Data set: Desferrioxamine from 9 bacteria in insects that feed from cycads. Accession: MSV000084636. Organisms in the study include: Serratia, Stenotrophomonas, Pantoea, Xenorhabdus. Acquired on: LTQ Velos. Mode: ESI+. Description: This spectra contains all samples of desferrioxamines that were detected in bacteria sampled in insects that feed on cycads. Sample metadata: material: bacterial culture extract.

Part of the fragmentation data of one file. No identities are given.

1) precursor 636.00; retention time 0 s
VERY STRONG, >50% at m/z 503.005 / 618.017 / 520.996 / 360.108.
MEDIUM, 4-15% at m/z 245.026 / 475.036 / 342.108 / 341.105 / 618.628 / 217.013.
WEAK, <4% at m/z 263.045 / 277.002 / 572.073 / 554.037 / 489.059 / 493.030 / 626.862.

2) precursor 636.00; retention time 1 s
VERY STRONG, >50% at m/z 503.003 / 618.015 / 520.995 / 360.108.
MEDIUM, 4-15% at m/z 245.025 / 475.035 / 342.107 / 341.103 / 618.627 / 217.013.
WEAK, <4% at m/z 263.044 / 277.000 / 572.071 / 554.039 / 493.030 / 489.056 / 626.868.

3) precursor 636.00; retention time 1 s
VERY STRONG, >50% at m/z 503.000 / 618.012 / 520.993 / 360.108.
MEDIUM, 4-15% at m/z 245.022 / 475.031 / 342.104 / 341.100 / 618.627 / 217.011.
WEAK, <4% at m/z 263.042 / 276.998 / 572.067 / 554.034 / 493.027 / 489.053 / 626.860.

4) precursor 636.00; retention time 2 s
VERY STRONG, >50% at m/z 502.998 / 618.011 / 520.991 / 360.107.
MEDIUM, 4-15% at m/z 245.023 / 475.031 / 342.102 / 341.100 / 618.630 / 217.010.
WEAK, <4% at m/z 263.041 / 276.998 / 572.063 / 554.036 / 493.027 / 489.051.

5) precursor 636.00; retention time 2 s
VERY STRONG, >50% at m/z 502.999 / 618.012 / 520.991 / 360.106.
MEDIUM, 4-15% at m/z 245.024 / 475.031 / 342.102 / 341.099 / 618.629 / 217.010.
WEAK, <4% at m/z 263.042 / 276.999 / 572.064 / 554.038 / 489.051 / 493.025 / 626.857.

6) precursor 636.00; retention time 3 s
VERY STRONG, >50% at m/z 502.999 / 618.012 / 520.990 / 360.106.
MEDIUM, 4-15% at m/z 245.024 / 475.031 / 342.102 / 341.100 / 618.630 / 217.010.
WEAK, <4% at m/z 263.041 / 276.999 / 572.062 / 554.040 / 493.028 / 489.051 / 626.866.

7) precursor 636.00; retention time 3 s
VERY STRONG, >50% at m/z 503.000 / 618.013 / 520.992 / 360.108.
MEDIUM, 4-15% at m/z 245.025 / 475.033 / 342.104 / 341.100 / 618.631 / 217.011.
WEAK, <4% at m/z 263.043 / 277.002 / 572.063 / 554.042 / 489.052 / 493.030 / 626.866.

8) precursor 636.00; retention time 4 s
VERY STRONG, >50% at m/z 503.000 / 618.015 / 520.992 / 360.108.
MEDIUM, 4-15% at m/z 245.026 / 475.034 / 342.106 / 341.104 / 618.628 / 217.011.
WEAK, <4% at m/z 263.044 / 277.007 / 572.060 / 554.041 / 489.052 / 493.033 / 626.854.

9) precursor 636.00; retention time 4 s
VERY STRONG, >50% at m/z 503.002 / 618.017 / 520.995 / 360.109.
MEDIUM, 4-15% at m/z 245.028 / 475.034 / 342.108 / 341.105 / 618.628 / 217.012.
WEAK, <4% at m/z 263.045 / 277.003 / 572.066 / 554.041 / 489.054 / 493.036 / 626.859.

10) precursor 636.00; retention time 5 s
VERY STRONG, >50% at m/z 503.003 / 618.018 / 520.996 / 360.109.
MEDIUM, 4-15% at m/z 245.028 / 475.035 / 342.108 / 341.106 / 618.627 / 217.012.
WEAK, <4% at m/z 263.047 / 277.004 / 572.067 / 554.040 / 493.039 / 489.055 / 626.859.

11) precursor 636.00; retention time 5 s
VERY STRONG, >50% at m/z 502.999 / 618.015 / 520.993 / 360.107.
MEDIUM, 4-15% at m/z 245.026 / 475.032 / 342.105 / 341.101 / 618.629 / 217.010.
WEAK, <4% at m/z 263.046 / 277.001 / 572.061 / 554.038 / 493.037 / 489.056 / 626.854.

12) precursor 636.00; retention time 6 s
VERY STRONG, >50% at m/z 502.999 / 618.013 / 520.992 / 360.106.
MEDIUM, 4-15% at m/z 245.025 / 475.031 / 342.111 / 341.104 / 618.629 / 217.010.
WEAK, <4% at m/z 263.045 / 277.001 / 572.060 / 554.036 / 493.037 / 626.850 / 489.059.
